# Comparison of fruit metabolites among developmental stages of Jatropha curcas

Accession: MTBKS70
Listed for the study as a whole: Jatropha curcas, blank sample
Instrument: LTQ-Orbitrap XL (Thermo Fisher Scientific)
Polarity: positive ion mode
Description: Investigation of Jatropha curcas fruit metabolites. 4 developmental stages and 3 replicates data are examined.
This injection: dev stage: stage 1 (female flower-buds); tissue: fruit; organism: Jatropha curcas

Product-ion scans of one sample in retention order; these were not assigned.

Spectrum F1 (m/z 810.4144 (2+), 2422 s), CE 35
vs (above 50% of base peak) | 736.5650
s (20-50%) | 679.7805, 680.5086, 737.5006, 1164.4290
m (5-20%) | 666.0223, 722.6660, 788.1503, 793.7350, 801.7057, 1065.3821, 1066.5005, 1165.5288, 1221.5403, 1222.5637
w (below 5%) | 308.1499, 421.2554, 439.1945, 456.2163, 538.3170, 555.2620, 666.9621, 671.6519, 681.4077, 723.6542, 728.0565, 780.5052, 789.1823, 792.9083, 802.4822, 994.3774, 995.4376, 1067.5095, 1136.3621, 1166.4950, 1224.3306

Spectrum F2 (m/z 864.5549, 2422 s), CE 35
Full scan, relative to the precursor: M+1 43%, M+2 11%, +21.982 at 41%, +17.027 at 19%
vs (above 50% of base peak) | 846.4225
s (20-50%) | 847.4224
m (5-20%) | 751.3332, 848.4180
w (below 5%) | 607.3882, 636.3571, 649.2288, 654.2081, 676.3610, 694.2532, 720.3495, 733.3361, 734.4195, 752.3654, 762.3660, 777.4396, 819.3871, 820.3819, 828.5466, 836.3216, 837.3978

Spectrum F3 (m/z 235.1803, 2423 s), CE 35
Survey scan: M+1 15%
vs (above 50% of base peak) | 86.0642
s (20-50%) | 87.0253, 166.1509
w (below 5%) | 151.1006

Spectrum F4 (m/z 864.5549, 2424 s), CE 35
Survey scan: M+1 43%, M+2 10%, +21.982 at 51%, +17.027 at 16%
vs (above 50% of base peak) | 846.3785
s (20-50%) | 847.3951
m (5-20%) | 751.3087, 836.2540
w (below 5%) | 607.1911, 636.3845, 676.3045, 694.4399, 720.3346, 733.4680, 734.4160, 752.3279, 762.3445, 777.3997, 818.4077, 819.3530, 828.4633, 837.4022

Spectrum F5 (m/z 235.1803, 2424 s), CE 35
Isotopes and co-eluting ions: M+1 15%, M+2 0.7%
vs (above 50% of base peak) | 86.0514
m (5-20%) | 87.0630
w (below 5%) | 166.0858

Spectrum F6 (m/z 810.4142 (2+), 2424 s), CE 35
vs (above 50% of base peak) | 736.6678
s (20-50%) | 679.7359, 680.3956, 737.4913, 801.8005, 802.4802
m (5-20%) | 666.1540, 681.0720, 722.7392, 788.2216, 788.9944, 1065.3988, 1066.4604, 1164.4225, 1165.5157, 1166.5862, 1221.4006, 1222.4738
w (below 5%) | 308.2402, 439.0833, 456.2086, 538.1624, 626.3660, 667.0025, 672.0782, 682.2595, 723.5541, 728.0189, 780.1304, 793.2128, 794.0120, 994.4052, 995.4494, 1067.5116, 1223.6128, 1359.5950

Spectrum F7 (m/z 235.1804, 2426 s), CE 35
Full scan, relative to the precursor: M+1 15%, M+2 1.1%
vs (above 50% of base peak) | 86.0531
m (5-20%) | 87.0369
w (below 5%) | 166.0386

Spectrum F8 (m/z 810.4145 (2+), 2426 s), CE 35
vs (above 50% of base peak) | 680.1203, 736.6254
s (20-50%) | 801.8629, 802.5633
m (5-20%) | 665.9456, 666.6296, 681.0569, 722.4332, 723.0384, 737.5249, 787.8486, 788.6135, 994.4482, 1065.3547, 1066.4163, 1164.4739, 1165.5016, 1221.4945, 1222.5959
w (below 5%) | 308.1785, 439.1552, 456.2561, 538.2653, 555.2640, 626.2104, 727.7280, 728.4827, 780.2291, 793.3365, 793.9864, 995.4549, 1067.5616, 1166.5410, 1223.5344, 1358.5697, 1359.5637

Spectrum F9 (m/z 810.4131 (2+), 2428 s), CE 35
vs (above 50% of base peak) | 736.5987
s (20-50%) | 679.8322, 680.6359, 737.5363
m (5-20%) | 666.1083, 722.6680, 788.1090, 801.8541, 1065.4182, 1164.4568, 1165.5281, 1221.5474, 1222.6226
w (below 5%) | 308.2057, 439.2241, 456.1838, 538.3654, 555.2421, 626.3917, 657.4684, 667.1635, 723.6426, 727.7200, 728.5834, 788.9561, 793.1984, 794.1122, 994.4431, 995.4111, 1066.4253, 1067.4556, 1136.5508, 1166.4868, 1223.5244, 1358.7152, 1359.6610

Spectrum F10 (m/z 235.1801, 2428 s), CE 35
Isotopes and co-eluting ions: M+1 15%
vs (above 50% of base peak) | 86.0597
m (5-20%) | 87.1318
w (below 5%) | 166.0762

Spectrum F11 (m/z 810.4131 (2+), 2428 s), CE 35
vs (above 50% of base peak) | 736.3215, 737.0546
s (20-50%) | 679.8318, 680.5648, 722.6888, 801.8610, 802.6001, 1164.4905, 1165.5229
m (5-20%) | 666.1857, 727.9523, 787.8234, 788.5530, 794.0245, 994.3887, 1065.4480, 1066.4230, 1166.5356, 1221.5500, 1222.5758
w (below 5%) | 308.2007, 421.2053, 439.1577, 456.2802, 538.3515, 555.1978, 666.9927, 671.4881, 723.5187, 780.3495, 793.1612, 995.3943, 1067.4182, 1136.4672, 1223.4779, 1358.6011

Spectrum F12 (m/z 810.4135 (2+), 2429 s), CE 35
vs (above 50% of base peak) | 680.0985, 736.6349
m (5-20%) | 666.1076, 681.1197, 722.3528, 723.1402, 737.5959, 788.0987, 793.6743, 801.7231, 1065.4357, 1164.4427, 1165.5400, 1221.5714
w (below 5%) | 308.2484, 439.3442, 456.1732, 538.2371, 555.3293, 626.3503, 657.4611, 667.1039, 671.5287, 727.7009, 728.5789, 780.2089, 789.0738, 792.9203, 794.5585, 802.5972, 994.3536, 995.4893, 1066.4131, 1166.4808, 1222.5464, 1223.5701

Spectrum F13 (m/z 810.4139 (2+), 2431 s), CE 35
vs (above 50% of base peak) | 680.0783, 736.5911
m (5-20%) | 665.7951, 666.5789, 681.1196, 722.3890, 723.1227, 737.5934, 787.7734, 788.5167, 793.0867, 793.9935, 801.7490, 1065.3713, 1164.4780, 1165.4507, 1221.5461, 1222.4960
w (below 5%) | 308.3063, 439.0426, 456.1738, 538.2364, 626.3782, 671.5150, 714.4845, 728.0779, 780.2723, 802.6520, 994.2718, 995.3676, 1066.4675, 1067.4252, 1136.4043, 1166.5703, 1167.4901, 1223.5188

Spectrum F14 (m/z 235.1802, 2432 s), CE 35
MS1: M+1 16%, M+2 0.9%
vs (above 50% of base peak) | 86.0714, 87.0854
s (20-50%) | 166.0663
w (below 5%) | 151.0482

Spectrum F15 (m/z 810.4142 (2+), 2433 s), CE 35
vs (above 50% of base peak) | 736.6169
s (20-50%) | 680.0284
m (5-20%) | 666.0919, 681.0549, 722.4048, 723.1636, 737.5762, 788.0782, 793.5852, 801.7547, 1065.3932, 1164.4539, 1165.5151, 1221.3792, 1222.5153
w (below 5%) | 308.1989, 421.2501, 456.2865, 538.3772, 555.2446, 667.1733, 671.5502, 682.3777, 727.7177, 728.6887, 788.9858, 792.7856, 794.5110, 802.5106, 994.4619, 995.4648, 1066.4644, 1067.5782, 1166.5244, 1223.6469, 1359.6371

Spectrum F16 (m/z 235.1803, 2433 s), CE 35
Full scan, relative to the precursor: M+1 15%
vs (above 50% of base peak) | 86.0785
s (20-50%) | 87.0846, 166.0687
m (5-20%) | 151.0364
w (below 5%) | 221.1230

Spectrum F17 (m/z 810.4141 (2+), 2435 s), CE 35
vs (above 50% of base peak) | 680.1228, 736.3459, 737.0991
s (20-50%) | 666.1036, 722.6336, 788.0612, 801.7523, 1164.4507
m (5-20%) | 667.0975, 681.0677, 723.6304, 728.0544, 737.9802, 789.0173, 793.2421, 994.3453, 1065.5042, 1066.5044, 1165.4995, 1166.5479, 1221.5040, 1222.5522
w (below 5%) | 308.2894, 439.0911, 456.2415, 538.2766, 555.3581, 626.3930, 671.2792, 682.2799, 727.4395, 793.9357, 794.5611, 802.5685, 995.5276, 1223.5825

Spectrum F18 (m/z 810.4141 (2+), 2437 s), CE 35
vs (above 50% of base peak) | 736.6008
s (20-50%) | 679.8112, 680.5453
m (5-20%) | 666.0875, 722.3821, 723.0923, 737.6377, 787.8267, 788.5097, 793.1279, 801.8249, 1065.3862, 1164.4763, 1165.6096, 1221.4658
w (below 5%) | 308.1406, 439.1550, 456.2736, 538.4542, 626.3436, 667.0729, 671.4235, 681.5163, 727.6035, 789.4879, 793.9854, 994.4742, 995.3715, 1066.4718, 1067.5007, 1136.4905, 1166.6547, 1222.5288, 1223.6680, 1224.6978, 1358.5721

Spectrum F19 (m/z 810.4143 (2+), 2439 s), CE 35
vs (above 50% of base peak) | 736.5281
s (20-50%) | 679.8046, 680.5833, 737.5297
m (5-20%) | 666.0963, 722.6326, 788.1108, 793.3825, 801.7372, 1065.4015, 1066.4554, 1164.4988, 1165.6121, 1221.5385
w (below 5%) | 308.2811, 456.3035, 538.3022, 555.2021, 667.0573, 671.2757, 681.4743, 723.4366, 728.0907, 729.0705, 789.1789, 792.6462, 794.1220, 802.4573, 994.4290, 995.3539, 1067.4795, 1137.4785, 1166.4878, 1222.5930, 1223.5612, 1358.6434

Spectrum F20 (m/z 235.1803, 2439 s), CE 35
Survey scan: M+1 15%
vs (above 50% of base peak) | 86.0668, 87.0675
s (20-50%) | 166.1048
w (below 5%) | 151.1000

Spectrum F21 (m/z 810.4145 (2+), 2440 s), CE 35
vs (above 50% of base peak) | 680.1093, 736.3942, 737.0692
s (20-50%) | 722.6890, 788.1349, 801.7401, 1164.4310
m (5-20%) | 308.1887, 665.8757, 666.5561, 681.0512, 727.6830, 738.0082, 789.1380, 792.7960, 793.7545, 994.3909, 1065.4431, 1066.4816, 1165.4968, 1166.5510, 1221.4529, 1222.5292
w (below 5%) | 421.2561, 439.1360, 456.1814, 538.2593, 671.1222, 671.8643, 679.4710, 723.5457, 728.6146, 802.4593, 995.5175, 1067.5560, 1223.5437

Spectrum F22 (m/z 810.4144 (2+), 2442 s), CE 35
vs (above 50% of base peak) | 736.5695
s (20-50%) | 680.0367
m (5-20%) | 666.0797, 681.0590, 722.6760, 737.4988, 787.8148, 788.5073, 793.6229, 801.4127, 802.0746, 1065.4253, 1164.4340, 1165.5414, 1221.4347, 1222.5909
w (below 5%) | 308.2245, 439.1902, 456.2643, 538.1786, 555.2308, 667.0417, 671.2389, 723.6642, 727.6736, 728.4835, 780.1844, 792.8095, 794.4485, 994.4260, 995.4336, 1066.4067, 1067.4817, 1136.5878, 1166.5774, 1223.6610

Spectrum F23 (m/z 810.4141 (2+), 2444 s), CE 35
vs (above 50% of base peak) | 736.4181, 737.1013
s (20-50%) | 666.0698, 679.7824, 680.5519, 722.6103, 788.3041, 801.7496, 1164.4084
m (5-20%) | 666.9360, 727.9195, 793.6097, 994.4081, 1065.4456, 1066.4478, 1165.5225, 1166.5719, 1221.4728, 1222.4761
w (below 5%) | 308.1398, 421.2488, 456.3690, 538.2958, 555.3901, 671.1684, 681.4359, 682.3312, 723.4582, 724.1102, 792.7985, 794.6240, 802.4880, 995.3315, 1136.3860, 1167.5262, 1223.4495

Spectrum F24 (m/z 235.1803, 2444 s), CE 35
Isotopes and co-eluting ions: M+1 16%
vs (above 50% of base peak) | 86.0532
s (20-50%) | 87.0628, 166.0924
w (below 5%) | 151.1040, 221.2325

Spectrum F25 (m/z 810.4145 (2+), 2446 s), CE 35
vs (above 50% of base peak) | 736.3583, 737.1249
s (20-50%) | 679.8505, 680.5702, 1164.4603
m (5-20%) | 666.0362, 667.0104, 722.6980, 787.8441, 788.4497, 793.1765, 801.4347, 802.0461, 994.4322, 1065.4312, 1066.4690, 1165.5133, 1166.5337, 1221.4847, 1222.4657
w (below 5%) | 308.2350, 421.1989, 439.1086, 456.1988, 538.2476, 671.1295, 681.4362, 682.0430, 723.6343, 727.6804, 728.5418, 780.4855, 789.1068, 794.0754, 995.4758, 1223.4814

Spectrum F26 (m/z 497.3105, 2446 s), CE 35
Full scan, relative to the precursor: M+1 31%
vs (above 50% of base peak) | 335.2880, 479.1736
s (20-50%) | 261.3115, 351.2624, 369.3211, 443.3069, 461.2803
m (5-20%) | 173.1970, 183.1115, 185.2344, 187.1744, 199.0502, 201.1679, 259.3031, 279.2175, 315.3263, 317.3890, 327.3186, 333.2906, 336.3137, 341.3435, 345.2504, 363.3162, 377.4477, 387.3001, 405.3205, 419.2920, 425.3271
w (below 5%) | 197.1125, 211.2188, 241.1817, 285.2631, 297.2247, 301.3145, 389.4092, 431.4281

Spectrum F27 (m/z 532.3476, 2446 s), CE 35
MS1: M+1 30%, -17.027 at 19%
vs (above 50% of base peak) | 353.3401, 497.1987
m (5-20%) | 243.2055, 261.1907, 335.2571, 352.7286, 514.3592, 515.0751
w (below 5%) | 461.4247, 479.2703, 513.5355

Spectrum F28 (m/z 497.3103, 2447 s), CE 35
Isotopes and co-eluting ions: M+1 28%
vs (above 50% of base peak) | 335.2977, 443.2548, 479.2297
s (20-50%) | 261.1520, 351.2887, 461.3101
m (5-20%) | 159.1186, 173.1840, 185.1910, 187.0952, 199.0648, 201.2314, 243.2468, 259.3153, 273.2900, 303.3062, 309.2083, 315.3450, 323.2922, 327.3339, 333.3546, 336.2554, 341.3339, 345.3700, 363.3463, 369.2892, 377.3370, 387.3524, 389.3014, 405.2134, 419.3954, 425.2923, 431.2839, 444.2814, 462.3779, 480.2984

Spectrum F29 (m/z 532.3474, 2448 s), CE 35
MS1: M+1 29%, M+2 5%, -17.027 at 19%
vs (above 50% of base peak) | 353.1503, 497.1414
m (5-20%) | 243.2922, 261.2623, 335.3806, 514.7916
w (below 5%) | 461.3013, 479.3046, 513.4283

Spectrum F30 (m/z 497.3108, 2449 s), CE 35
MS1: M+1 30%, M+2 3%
vs (above 50% of base peak) | 335.2537
s (20-50%) | 369.3012, 443.2708, 461.2921, 479.2332
m (5-20%) | 159.1360, 173.1602, 183.1601, 241.2513, 243.2848, 259.2912, 261.2488, 303.3314, 315.2598, 317.3461, 323.2114, 327.3700, 333.2132, 336.2951, 341.3097, 351.2488, 363.3041, 377.3188, 387.2021, 405.2221, 425.3344
w (below 5%) | 145.0796, 171.1814, 187.2002, 301.2136, 309.2357, 345.3150, 353.3225, 389.3433, 444.3566, 480.3051

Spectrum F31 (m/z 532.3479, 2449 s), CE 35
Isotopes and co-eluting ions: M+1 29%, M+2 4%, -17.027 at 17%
vs (above 50% of base peak) | 353.1616, 497.1832
s (20-50%) | 514.6697
m (5-20%) | 261.2203, 335.3204
w (below 5%) | 229.2795, 243.2554, 461.2222, 479.1423, 513.3842

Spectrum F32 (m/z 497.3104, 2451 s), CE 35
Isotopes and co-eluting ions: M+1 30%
vs (above 50% of base peak) | 335.2596, 479.2479
s (20-50%) | 261.2272, 351.2838, 369.2804, 443.2898, 461.3114
m (5-20%) | 159.1071, 173.1344, 183.0382, 187.1071, 199.1441, 201.1493, 243.1857, 285.2825, 315.1686, 317.3741, 327.2390, 333.3243, 336.3109, 377.3665, 387.3384, 405.1987, 419.2568, 425.4205, 431.3141
w (below 5%) | 163.0704, 171.0376, 175.1911, 259.2727, 273.2544, 277.1420, 301.1232, 345.2655, 353.1347, 444.4037

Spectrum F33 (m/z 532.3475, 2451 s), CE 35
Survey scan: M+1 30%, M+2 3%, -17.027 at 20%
vs (above 50% of base peak) | 353.1639, 497.2171
m (5-20%) | 243.1609, 261.1776, 335.2776, 514.8380
w (below 5%) | 461.3779, 479.4665, 513.2859, 514.0032

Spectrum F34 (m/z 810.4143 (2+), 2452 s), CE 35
vs (above 50% of base peak) | 680.0693, 736.5948
s (20-50%) | 801.9030, 1164.5332
m (5-20%) | 665.7847, 666.4924, 680.9031, 722.5559, 737.4451, 787.8173, 788.4242, 793.6339, 1065.4076, 1165.5454, 1221.5065, 1222.6008
w (below 5%) | 308.2376, 407.2897, 439.2870, 456.2228, 538.2322, 555.4490, 626.3849, 671.1595, 672.1075, 681.5882, 723.5318, 727.8478, 792.7636, 802.9933, 994.4871, 995.5637, 1066.4337, 1136.4355, 1166.6377, 1358.5377

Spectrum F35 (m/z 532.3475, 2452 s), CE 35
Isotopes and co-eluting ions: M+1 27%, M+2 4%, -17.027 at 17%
vs (above 50% of base peak) | 353.1445, 497.1553
m (5-20%) | 243.2151, 261.2885, 335.3749, 514.7691
w (below 5%) | 479.1512, 512.9647, 513.8802

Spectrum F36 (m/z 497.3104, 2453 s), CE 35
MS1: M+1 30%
vs (above 50% of base peak) | 335.2834
s (20-50%) | 443.2747, 461.2742, 479.2813
m (5-20%) | 159.1821, 173.2012, 183.0838, 187.1297, 199.1920, 243.2287, 259.3059, 261.2288, 277.2451, 279.2734, 289.2097, 315.1889, 317.3441, 327.1978, 333.1999, 336.3011, 341.3315, 345.3655, 351.2712, 363.2542, 369.2428, 377.2403, 387.3891, 405.1686, 419.3931, 425.3445, 480.3324
w (below 5%) | 171.0815, 241.2165, 309.2047, 353.2825, 444.3548

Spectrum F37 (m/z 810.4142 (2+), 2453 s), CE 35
vs (above 50% of base peak) | 679.8215, 680.4409, 736.3019, 737.0121, 801.7902
s (20-50%) | 722.6023, 788.1244, 802.6512, 1164.4568
m (5-20%) | 308.2543, 665.7840, 666.5058, 727.7043, 788.9656, 793.2263, 994.3757, 1065.4305, 1066.4756, 1165.4822, 1221.5215, 1222.5206
w (below 5%) | 439.2612, 456.2923, 538.2876, 555.2214, 657.1227, 691.2543, 723.5399, 728.7215, 793.9987, 995.5034, 1067.4785, 1166.4668, 1223.5791, 1358.5599, 1359.4801

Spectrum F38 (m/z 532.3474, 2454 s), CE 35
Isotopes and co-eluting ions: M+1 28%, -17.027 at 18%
vs (above 50% of base peak) | 353.1382, 497.1569
m (5-20%) | 243.2735, 261.2450, 335.3083, 514.7803
w (below 5%) | 479.2567, 513.2838, 514.0170

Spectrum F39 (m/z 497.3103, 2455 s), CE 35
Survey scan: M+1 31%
vs (above 50% of base peak) | 335.3181, 479.2268
s (20-50%) | 261.1889, 369.2825, 443.2966, 461.3375
m (5-20%) | 159.1043, 171.0755, 173.1194, 183.1910, 185.1017, 199.1366, 241.2151, 243.3015, 259.2348, 303.3302, 315.2806, 317.3413, 327.3009, 333.2331, 334.6776, 336.3607, 341.3522, 345.3766, 351.2715, 363.3312, 377.4076, 387.2630, 389.3531, 405.2773, 419.2937, 425.3342, 480.3067
w (below 5%) | 267.1454, 289.2141, 353.2343

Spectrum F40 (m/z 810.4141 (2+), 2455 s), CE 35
vs (above 50% of base peak) | 736.6801
s (20-50%) | 679.7902, 680.4622, 801.7785
m (5-20%) | 666.0573, 722.6104, 788.1107, 802.5242, 1065.4023, 1164.4647, 1165.5653, 1221.5320, 1222.5045
w (below 5%) | 308.2715, 421.2281, 439.0364, 456.2930, 538.2222, 555.2388, 657.3253, 667.0079, 727.8087, 728.5016, 736.0173, 780.4474, 788.8702, 793.1453, 794.0303, 994.4577, 995.4246, 1066.5245, 1136.5176, 1166.5985, 1223.3577, 1358.5231, 1359.7394
